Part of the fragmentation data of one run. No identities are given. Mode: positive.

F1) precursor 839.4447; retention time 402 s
strong (>30%): 839.4460
medium (5-30%): 479.3067 599.3487 719.3967 778.4410 779.4218 780.4134 837.4574
weak (<5%): 227.1765 513.3561 537.3479 539.3326 540.2524 659.3624 659.4878 777.4260 835.4293 836.4468

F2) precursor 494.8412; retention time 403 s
strong (>30%): 133.0893 155.0940 177.1116 188.1030 221.1356 315.2262 363.1710 375.2479 419.2337 435.2739 449.7470 486.3326 486.8356 493.3161
medium (5-30%): 135.1156 289.1585 307.1061 484.3619

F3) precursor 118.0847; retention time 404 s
strong (>30%): 118.0844
medium (5-30%): 86.9491 100.0374 108.0063

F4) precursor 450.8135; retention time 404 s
strong (>30%): 89.0572 133.0837 177.1095 221.1425 254.1391 315.2911 329.1868 355.2811 419.2262 442.3077
medium (5-30%): 188.0984 199.1206 210.1167 211.1142 225.1361 235.1152 261.2262 373.6765

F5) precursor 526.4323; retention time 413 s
strong (>30%): 133.0835 509.4073 526.4308
medium (5-30%): 89.0584 177.1107 221.1371 271.2623 327.1951 510.4026 511.4144
weak (<5%): 90.0617 190.9976 217.1153 260.8322 272.2671 315.2908 333.0492 524.3509

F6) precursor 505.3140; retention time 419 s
strong (>30%): 505.3152
medium (5-30%): 503.2889
weak (<5%): 87.0414 91.0536 117.0900 131.0653 181.0428 240.1175 255.1376 257.0996 287.2230 291.1469 386.2616 406.1078 417.7807 435.0392 447.2810 502.3669

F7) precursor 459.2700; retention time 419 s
strong (>30%): 459.2740
medium (5-30%): 133.0851 457.3261
weak (<5%): 121.0575 151.0305 176.1506 178.8856 184.8838 190.1360 190.9968 217.0987 223.1207 248.9969 254.9237 299.0691 346.2169 456.4334 457.2805

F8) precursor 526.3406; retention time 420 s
strong (>30%): 523.3306 526.3433
medium (5-30%): 89.0585 168.1041 177.1156 189.1652 286.2446 286.7142 291.2306 333.1992 409.2200 417.2377 465.3489 465.7347 523.3894 524.3056 524.3368 524.3608

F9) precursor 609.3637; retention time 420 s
strong (>30%): 549.3450 609.3646
medium (5-30%): 149.1309 281.2531 364.2041 387.2408 389.2077 407.2564 427.3249 429.2441 429.2960 489.3084 490.3269 547.3587 549.0186 583.3653 606.3667 607.3820

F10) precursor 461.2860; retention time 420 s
strong (>30%): 459.2702 461.2882
medium (5-30%): 133.0788 149.0487 299.0607 335.1461
weak (<5%): 89.0482 170.9243 173.1342 183.1147 185.0527 209.0059 209.0800 225.0450 250.9743 349.2755 351.6938 377.7214

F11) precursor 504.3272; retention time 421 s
strong (>30%): 504.3285
medium (5-30%): 88.0458 89.0570 102.0627 124.0778 133.0826 143.8901 155.1020 177.1140 210.1031 261.2423 261.2604 305.1262 371.2430 384.7534 488.4388 494.8414 501.3668

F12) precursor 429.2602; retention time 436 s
strong (>30%): 429.2607
medium (5-30%): 427.3051
weak (<5%): 81.0701 100.0467 105.0673 107.0824 152.0370 187.0961 222.0543 226.2477 250.0864 301.1465 303.1192 353.0282 386.7526 426.8393 427.2023 427.2646

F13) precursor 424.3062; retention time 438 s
strong (>30%): 99.0426
medium (5-30%): 100.0459 281.1421 282.1402 424.3092
weak (<5%): 88.0457 89.0643 166.0768 169.1002 175.1290 220.9491 247.2101 377.3140 390.2309

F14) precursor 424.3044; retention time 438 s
strong (>30%): 99.0423
medium (5-30%): 100.0461 281.1398 282.1425 407.2812
weak (<5%): 99.0779 124.0409 127.1460 133.0970 136.0531 172.9945 209.1163 223.8241 267.7992 303.2149 380.3185 408.2707 422.4823

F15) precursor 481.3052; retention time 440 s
strong (>30%): 283.2611 481.3099
medium (5-30%): 117.0541 133.0850 150.1361 166.0900 188.0982 228.8972 240.8796 326.2179 337.2444 362.2234 364.2245 367.2661 479.3108 479.3491
weak (<5%): 201.1186 329.0713

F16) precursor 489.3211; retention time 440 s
strong (>30%): 489.3169
medium (5-30%): 133.0841 144.0734 177.1045 188.1040 239.1457 281.0064 283.2583 331.2162 343.0797 373.7093 384.2342 449.1028 480.7940 486.3059 486.8525 487.2920 487.3584

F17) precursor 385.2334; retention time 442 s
strong (>30%): 385.2365
medium (5-30%): 383.2686
weak (<5%): 133.1003 191.1731 221.0891 230.0571 292.0792

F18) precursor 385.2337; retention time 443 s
strong (>30%): 383.2769 385.2368
weak (<5%): 156.1370 191.1742 231.1691 257.1873 260.1907 311.1979 324.1592 339.1667 339.3351 341.3581 383.2347

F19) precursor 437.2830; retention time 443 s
strong (>30%): 98.9831 437.2869
medium (5-30%): 93.0716 137.1249 142.1661 167.1452 224.1152 239.2311 267.1643 268.1759 289.1600 315.2441 316.2986 327.2296 348.1726 377.2650 377.3014 379.2070

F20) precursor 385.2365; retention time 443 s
strong (>30%): 383.2760 385.2336
medium (5-30%): 93.0667 341.1908 383.3645
weak (<5%): 95.0833 114.0925 123.1138 135.0442 163.1077 170.1181 188.1533 219.1697 247.2419 311.2231 327.2490 329.2036 383.2013

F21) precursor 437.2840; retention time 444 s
strong (>30%): 98.9823 437.2882
medium (5-30%): 97.0901 128.9034 133.0845 155.0724 200.1702 207.2097 238.0173 267.1523 328.3157 377.2372 435.1410 435.3268
weak (<5%): 83.0807 128.1512 267.1779 377.2701

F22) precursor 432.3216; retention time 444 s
strong (>30%): 430.2625
medium (5-30%): 98.9819 118.0839 123.1136 125.0596 133.0814 157.0106 164.1065 194.0843 211.2318 246.1378 267.1809 318.8295 323.3055 337.0961 400.1985 413.2781 429.2620

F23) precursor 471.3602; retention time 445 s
strong (>30%): 471.3641
medium (5-30%): 90.9762 101.0931 127.1468 151.1408 162.9027 175.1265 333.1871 341.0899 347.8172 407.2521 434.3976 455.3425 455.4334 468.3168 468.5463 469.3171

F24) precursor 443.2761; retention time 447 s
strong (>30%): 443.2727
medium (5-30%): 149.1389 151.0495 152.0436 178.9859 184.8856 201.0907 364.1393 441.3053
weak (<5%): 221.1506 302.1136

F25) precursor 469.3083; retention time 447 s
strong (>30%): 469.3110
medium (5-30%): 129.8678 132.0764 137.1307 233.1711 283.2698 417.2462 440.8412 466.5353 467.4966
weak (<5%): 99.0381 236.9708 291.1442 309.2757 466.9079 467.3280

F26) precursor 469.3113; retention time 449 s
strong (>30%): 469.3135
medium (5-30%): 466.5419
weak (<5%): 99.0419 100.0450 133.0838 161.0935 164.8920 177.0513 219.1689 231.0818 283.2614 285.2640 309.2759 367.7037 381.2674 404.7304 406.2942 467.5373

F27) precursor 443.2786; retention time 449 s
strong (>30%): 443.2721
medium (5-30%): 241.0071 261.2475 272.2066 283.2614 336.3289 441.3200
weak (<5%): 83.0817 99.0440 292.0941 293.1625 303.1213 337.3249 364.8290 423.1197 427.3512 438.0069

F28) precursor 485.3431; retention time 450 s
strong (>30%): 90.0536 99.0437 196.0606 221.2397 225.0683 227.1977 255.2250 304.1726 347.1389 387.1721 425.3577 481.3604 482.5544

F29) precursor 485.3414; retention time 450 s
strong (>30%): 485.3459
medium (5-30%): 99.0419 117.0896 200.1232 209.0843 355.2195 427.3431 459.4656
weak (<5%): 121.0622 138.0605 165.1621 291.8773 303.2912 313.1934 349.2622 390.1065 401.1934 483.3596

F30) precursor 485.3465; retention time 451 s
strong (>30%): 485.3401
medium (5-30%): 99.0436 100.0474 200.2090 247.1636 295.7977 427.3350
weak (<5%): 171.0091 200.0266 231.1160 249.1819 291.2099 347.3184 348.0161 353.2462 464.4837 482.0292 483.3276

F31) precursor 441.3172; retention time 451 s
strong (>30%): 441.3211
medium (5-30%): 85.1015 165.1576 203.1783 219.1349 243.1685 438.5080 439.2545
weak (<5%): 122.0998 197.1482 290.0235 319.2957 333.2686 356.9027 378.1011 381.3462 404.3082 423.1808

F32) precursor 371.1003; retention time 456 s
strong (>30%): 285.0103 355.0678 356.0661
medium (5-30%): 91.0554 153.0277 165.1576 265.0165 266.9987 267.9971 268.9774 281.0539 286.0074 287.0087 299.0599 301.0560 303.0219 304.8044 357.0707

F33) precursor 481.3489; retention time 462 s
strong (>30%): 481.3544
medium (5-30%): 87.0419 134.9933 177.1040 239.1530 283.2327 284.1739 290.9948 292.8731 310.3040 376.1469
weak (<5%): 420.2764

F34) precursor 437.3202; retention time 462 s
strong (>30%): 98.9832
medium (5-30%): 91.0544 116.9921 133.0836 134.1023 197.9764 214.9532 338.9776 379.2035 437.3136
weak (<5%): 174.0883 179.0713 230.0032 351.3154 377.2594 378.2693 381.8413 435.0119

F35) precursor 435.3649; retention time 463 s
strong (>30%): 98.9827
medium (5-30%): 164.9848 267.1714
weak (<5%): 100.9887 116.9932 172.9901 209.1033 228.9976 246.9973 310.2790 386.2660 410.2779 429.2481 433.2877 435.3601

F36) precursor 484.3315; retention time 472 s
strong (>30%): 311.2924 312.3025
medium (5-30%): 89.0570 109.0975 110.1049 165.0913 185.1353 188.1071 189.0491 233.1828 234.1761 267.2635 300.2074 301.2789 311.1999 313.2938 361.3481 481.8164

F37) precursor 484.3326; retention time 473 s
strong (>30%): 311.2914
medium (5-30%): 137.0942 173.1398 231.9737 239.2407 247.1811 312.2965 313.2969 333.1857 346.2401 372.2396 375.0148 376.3140 430.2950 466.3777 481.2122 481.3466 482.2488

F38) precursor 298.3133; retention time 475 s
strong (>30%): 298.3105
medium (5-30%): 79.0507 97.1023 186.8697 256.2607 258.2732 262.2279 296.3181
weak (<5%): 239.1995 257.2617

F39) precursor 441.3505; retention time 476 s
strong (>30%): 441.3539
medium (5-30%): 98.0944 149.0052 153.1608 258.9002 311.2989 322.3216 324.8081 333.1877 356.3486 357.1276 385.3885 389.8146 438.2179 438.5049 439.3076 439.3535 439.5100

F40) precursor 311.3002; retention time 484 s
strong (>30%): 81.0684 116.1073 141.1659 149.1342 167.1814 172.1739 186.8811 254.2584 309.1298 309.2758 309.3129

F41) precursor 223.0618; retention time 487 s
strong (>30%): 155.9713 156.9915 207.0338 209.0083
medium (5-30%): 132.9563 137.9598 153.9823 167.0663 172.1181 179.1030 180.9640 182.9658 191.0003 196.9793 200.9710 205.1941 208.0293 210.0116

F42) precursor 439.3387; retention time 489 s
strong (>30%): 439.3381
weak (<5%): 85.0485 98.9828 100.9759 116.9941 127.1078 203.1244 238.1081 242.2821 349.9965 359.2214 381.2349 384.2188 434.1524 436.4857 437.2633

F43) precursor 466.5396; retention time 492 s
strong (>30%): 117.0928 123.1170 152.1211 175.1428 183.2033 214.2204 283.2661 300.0600 301.0549 331.2078 447.3606 448.3437 458.8176

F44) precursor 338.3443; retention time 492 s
strong (>30%): 298.3091
medium (5-30%): 299.3133 338.3481
weak (<5%): 118.0715 219.2066 254.8736 269.2928 299.1698 316.3246 336.3224

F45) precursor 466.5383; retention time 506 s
strong (>30%): 466.5365
medium (5-30%): 81.0690 117.0869 157.1241 173.1352 228.0162 231.2109 253.0705 264.9959 298.0880 371.2251 449.3123 464.5411
weak (<5%): 341.2834 429.2854 447.3725

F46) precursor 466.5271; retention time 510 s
strong (>30%): 466.5316
medium (5-30%): 89.0571 95.0546 125.0907 171.1328 190.9791 207.0300 209.1981 243.0713 268.9657 351.2039 447.1342 464.5277
weak (<5%): 181.0479 331.3461 385.2840 431.3939 449.4215

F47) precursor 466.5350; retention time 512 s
strong (>30%): 466.5392
medium (5-30%): 299.0652 324.2748 386.7548 388.1983
weak (<5%): 95.0841 227.1996 239.0932 284.0267 287.0813 300.0548 301.0597 357.0671 385.2995 421.3406 449.1211 464.3894 464.5183

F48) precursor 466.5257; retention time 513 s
strong (>30%): 466.5313
medium (5-30%): 121.1007 171.0246 301.0596
weak (<5%): 83.0830 107.0816 140.9514 154.0828 163.1460 171.1116 214.2522 223.0599 283.1638 298.0878 405.2599 456.2638 463.3171 464.3086

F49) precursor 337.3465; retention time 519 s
strong (>30%): 97.0972 111.0805 114.0889 121.0995 125.0926 321.3143 337.3422
medium (5-30%): 85.1024 100.0741 109.1008 124.1127 126.0971 153.1183 168.1455 178.2201 236.1962 253.1968 298.3058

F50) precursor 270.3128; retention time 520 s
strong (>30%): 270.3165
medium (5-30%): 113.1395 157.0872 190.0965 198.0675 251.1137

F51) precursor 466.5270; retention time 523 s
strong (>30%): 132.1003 135.1145 178.1078 183.2064 191.1420 195.1245 203.8758 207.0321 225.0451 227.2031 389.1224 421.3381 431.1574 450.3498 464.3797 464.4910

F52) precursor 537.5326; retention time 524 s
strong (>30%): 282.2782 283.2842 537.5386
medium (5-30%): 83.0452 87.0411 89.0583 137.1032 184.1376 186.1105 223.0658 229.1326 250.2590 256.2668 285.0048 341.0946 342.1901 356.0716 534.5582

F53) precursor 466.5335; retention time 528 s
strong (>30%): 466.5339
medium (5-30%): 133.0894 190.8923 225.0496 241.1519 347.2426 464.3126
weak (<5%): 80.9427 283.1783 301.0688 310.3155 323.3614 327.3266 333.0796 369.9692 376.2911 421.3464 463.1753

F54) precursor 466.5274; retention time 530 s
strong (>30%): 121.1009 127.1122 224.0649 227.2069 229.0417 245.1245 291.0782 297.2176 306.7396 313.2701 367.7234 408.2414 421.3512 423.4045 429.0890 447.1263 453.2827 464.3286

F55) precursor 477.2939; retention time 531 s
strong (>30%): 98.9827
medium (5-30%): 116.9940 147.1175 253.0449 267.1757 365.1655 421.2226 435.3594 436.3720
weak (<5%): 98.9588 100.9917 137.0072 283.2624 309.0967 363.1735 366.1859 435.2539 475.2933

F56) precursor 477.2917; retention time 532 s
strong (>30%): 98.9831
medium (5-30%): 116.9922 235.1332 267.1703 435.3619
weak (<5%): 80.9700 89.0566 101.0459 113.1294 169.1582 251.0449 309.1007 345.9343 383.1490 421.2235 431.3499 474.2916 475.2867

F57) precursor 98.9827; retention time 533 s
strong (>30%): 98.9820
medium (5-30%): 98.0717 98.9534 99.0528

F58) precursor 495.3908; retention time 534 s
strong (>30%): 98.9827
medium (5-30%): 85.0894 87.0398 89.0647 99.0802 116.9911 117.0899 187.0331 267.1677 396.7978 422.8298 435.3404 436.3844 457.3538 479.4735 493.0820 493.2208 493.5605

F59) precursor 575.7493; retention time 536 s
strong (>30%): 99.0762 117.0894 175.1298 186.1242
medium (5-30%): 76.0735 215.1453 221.1483 233.1698 262.2012 273.1842 331.2385 341.2998 389.7729 435.9283 534.3763 563.3688 573.3875 573.4359

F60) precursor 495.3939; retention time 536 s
strong (>30%): 98.9832 435.3605
medium (5-30%): 87.0402 117.0822 119.0006 147.1163 151.1099 215.1385 219.0365 267.1758 268.0573 268.1783 283.1841 303.2591 443.3175 457.3384 475.4024 493.2447

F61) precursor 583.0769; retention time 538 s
strong (>30%): 81.0280 117.0866 175.1330 198.9140 215.1437 233.1720 267.1801 273.1825 282.2586 282.2804 370.2262 541.6600 545.8462 558.0367 581.5587
medium (5-30%): 167.0921 265.9444 351.7311

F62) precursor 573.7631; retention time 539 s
strong (>30%): 81.0300 117.0892 175.1327 186.1178 233.1768
medium (5-30%): 87.0418 99.0807 115.0707 133.0902 146.1125 215.1389 234.1749 244.1948 291.2153 293.7212 313.1983 349.2546 570.3807

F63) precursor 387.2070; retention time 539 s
strong (>30%): 341.1914 385.2522
medium (5-30%): 121.0969 123.1031 167.0586 169.0591 190.9008 247.2335 284.0223 289.2416 299.0500 339.3449 384.2387 385.1234

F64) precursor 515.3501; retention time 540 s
strong (>30%): 84.0420 98.9807 115.0726 181.0815 267.1586 269.1935 287.1622 501.9529 512.3788 513.4147
medium (5-30%): 81.0291 171.1076 176.9534 233.1749 256.2576 331.0616 435.3742 441.7866

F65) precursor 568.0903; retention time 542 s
strong (>30%): 282.2789 310.3105 565.5667 566.5722
medium (5-30%): 117.0905 175.1303 281.2939 283.2818 299.3038 300.3082 309.3262 311.3123 327.3346
weak (<5%): 284.2911 310.2265 312.3174 328.3390 565.4694

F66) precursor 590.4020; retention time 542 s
strong (>30%): 587.5435 588.5540
medium (5-30%): 87.0419 117.0882 310.3122 475.1888 531.2343 587.4150 588.2921 590.4018
weak (<5%): 99.0816 116.0334 146.1141 149.0541 166.1252 269.0323 295.0215 531.2736

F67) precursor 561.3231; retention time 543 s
strong (>30%): 282.2781 310.3098
medium (5-30%): 124.0840 281.2944 283.2841 299.3045 309.3246 311.3125 327.3404 559.3821 559.5186 561.3305
weak (<5%): 98.9878 117.0896 391.1970 515.3168 559.2660 559.4237

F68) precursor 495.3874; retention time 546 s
strong (>30%): 98.9821
medium (5-30%): 119.0845 187.0364 222.2151 229.2094 267.1661 321.8221 387.2741 403.2178 435.3696 436.3635 453.3314 454.3421 457.3492 458.3976 492.3492
weak (<5%): 409.1316 492.4255

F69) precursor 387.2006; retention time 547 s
strong (>30%): 385.2585 387.1969
medium (5-30%): 95.0848 111.0455 140.0830 241.2346 271.9106 283.1395 299.2668 309.1975 327.2374 339.3619 341.1902 385.2979 385.3521

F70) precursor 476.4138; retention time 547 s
strong (>30%): 98.9826
medium (5-30%): 116.9915 267.1710 267.1982 363.1762 431.3532 435.3570
weak (<5%): 80.9707 167.0681 169.1901 180.0669 189.0695 193.0849 232.1417 234.0962 403.3603 433.3908 473.2619

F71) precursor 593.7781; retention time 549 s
strong (>30%): 117.0871 175.1317 215.1443 233.1733 310.3025
medium (5-30%): 81.0300 87.0423 99.0789 137.1084 157.1254 186.1243 244.1671 292.2191 293.2221 309.3257 311.3218 327.3438 591.3858

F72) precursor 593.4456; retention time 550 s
strong (>30%): 117.0892 175.1313 215.1437 310.3130
medium (5-30%): 87.0427 186.1216 206.1508 221.1550 233.1724 234.1780 273.1853 291.2135 327.3531 447.3056 482.3719 545.3622 590.4152 591.3724

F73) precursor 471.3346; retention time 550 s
strong (>30%): 81.0697 177.0797 227.0806 228.9942 252.2248 281.1329 297.2812 303.8330 349.2728 352.1767 355.2442 363.1613 424.2680 424.3266 425.3258 467.5143 468.5222 469.3088

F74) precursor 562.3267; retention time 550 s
strong (>30%): 282.2797 310.3099
medium (5-30%): 124.0838 281.2972 299.3038 309.3207 311.3080 327.3318 559.3801 559.5234 559.8677 560.3857
weak (<5%): 159.0858 238.2504 283.2772 291.2227 515.3299 560.3420

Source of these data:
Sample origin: Homo sapiens
MS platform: maXis impact HD
Study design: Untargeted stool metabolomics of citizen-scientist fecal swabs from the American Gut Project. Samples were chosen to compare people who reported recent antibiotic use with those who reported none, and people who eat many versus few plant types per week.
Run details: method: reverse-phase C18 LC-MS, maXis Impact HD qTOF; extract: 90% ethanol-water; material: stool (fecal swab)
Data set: American Gut Phase 1 - Metabolomics
Accession: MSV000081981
